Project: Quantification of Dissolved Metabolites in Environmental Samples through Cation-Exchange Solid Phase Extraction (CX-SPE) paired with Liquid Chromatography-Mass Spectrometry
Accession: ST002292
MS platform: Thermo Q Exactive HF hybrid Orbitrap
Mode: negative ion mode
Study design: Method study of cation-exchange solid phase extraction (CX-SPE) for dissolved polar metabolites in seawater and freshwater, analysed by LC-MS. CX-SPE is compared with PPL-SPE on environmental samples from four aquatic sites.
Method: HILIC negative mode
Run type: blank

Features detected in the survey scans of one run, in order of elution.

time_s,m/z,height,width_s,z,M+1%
56,116.933,1.6e5,50,-,-
56,227.257,7.5e4,8,-,-
56,255.100,7.2e4,26,-,-
56,226.010,5.6e4,42,-,-
56,139.937,5.3e4,13,-,-
56,96.044,5.3e4,29,-,-
56,214.109,5.2e4,28,-,-
56,178.054,5.0e4,82,-,-
56,126.066,4.7e4,9,-,-
56,179.093,4.5e4,10,-,-
56,170.082,4.3e4,81,-,-
56,203.105,4.3e4,15,-,-
56,211.912,4.2e4,13,-,-
56,386.183,4.2e4,12,-,-
56,212.236,4.1e4,11,-,-
56,148.070,4.0e4,25,-,-
56,97.003,3.7e4,10,-,-
57,132.867,9.5e4,82,-,-
57,147.030,8.3e4,20,-,-
57,61.017,8.1e4,8,-,-
57,137.071,5.8e4,26,-,-
57,170.101,5.0e4,59,-,-
57,266.116,4.7e4,34,-,-
57,197.058,4.2e4,12,-,-
57,188.082,4.0e4,8,-,-
58,379.138,3.9e4,9,-,-
58,135.970,3.6e4,23,-,-
59,227.252,5.5e4,7,-,-
59,158.016,3.6e4,10,-,-
60,61.115,1.3e5,30,-,-
60,273.077,3.8e4,8,-,-
62,114.055,4.6e4,17,-,-
62,154.061,4.5e4,26,-,-
62,137.054,4.2e4,43,-,-
62,116.958,3.7e4,12,-,-
63,197.083,7.8e4,29,-,-
64,119.060,2.2e5,18,-,-
64,158.072,1.4e5,18,-,-
64,131.043,6.6e4,30,-,-
64,119.035,5.2e4,8,-,-
64,226.074,5.1e4,12,-,-
64,187.081,4.5e4,14,-,-
64,254.105,3.7e4,12,-,-
64,115.014,3.9e4,16,-,-
64,109.941,3.8e4,23,-,-
65,167.836,4.1e4,11,-,-
65,158.016,3.7e4,9,-,-
66,116.933,1.6e5,12,-,-
66,205.073,8.3e4,13,-,-
66,134.054,5.7e4,29,-,-
66,240.101,5.2e4,14,-,-
66,217.084,4.6e4,30,-,-
66,269.116,4.5e4,24,-,-
66,93.019,4.3e4,8,-,-
66,282.111,3.7e4,12,-,-
66,419.187,3.6e4,10,-,-
67,143.070,5.5e4,32,-,-
67,147.019,4.4e4,59,-,-
67,112.014,3.8e4,32,-,-
67,285.271,3.6e4,20,-,-
68,239.105,1.2e5,28,-,-
68,226.108,1.2e5,84,-,-
68,237.089,1.2e5,10,-,-
68,203.093,1.1e5,10,-,-
68,181.051,8.9e4,4,-,-
68,117.045,8.1e4,13,-,-
68,238.128,7.8e4,76,-,-
68,252.101,7.3e4,22,-,-
68,200.057,7.1e4,32,-,-
68,223.073,6.8e4,27,-,-
68,233.155,6.3e4,25,-,-
68,159.030,6.2e4,9,-,-
68,182.047,6.1e4,9,-,-
68,254.116,5.3e4,9,-,-
68,164.065,5.2e4,48,-,-
68,119.048,4.8e4,11,-,-
68,267.100,4.6e4,9,-,-
68,122.054,4.4e4,29,-,-
68,264.101,4.2e4,9,-,-
68,220.084,4.2e4,14,-,-
68,119.043,4.1e4,13,-,-
68,149.071,3.9e4,10,-,-
68,245.116,3.8e4,11,-,-
69,89.013,2.5e5,18,-,-
69,156.056,1.7e5,10,-,-
69,115.029,1.3e5,17,-,-
69,155.036,1.1e5,9,-,-
69,228.089,1.1e5,18,-,-
69,227.093,9.1e4,44,-,-
69,61.998,7.4e4,5,-,-
69,129.045,6.3e4,16,-,-
69,215.105,5.7e4,30,-,-
69,103.029,4.4e4,26,-,-
69,97.003,3.6e4,11,-,-
70,99.925,5.7e4,7,-,-
70,139.975,3.8e4,17,-,-
70,103.039,3.6e4,18,-,-
71,69.008,1.9e5,6,-,-
71,109.051,1.2e5,6,-,-
71,117.020,8.3e4,28,-,-
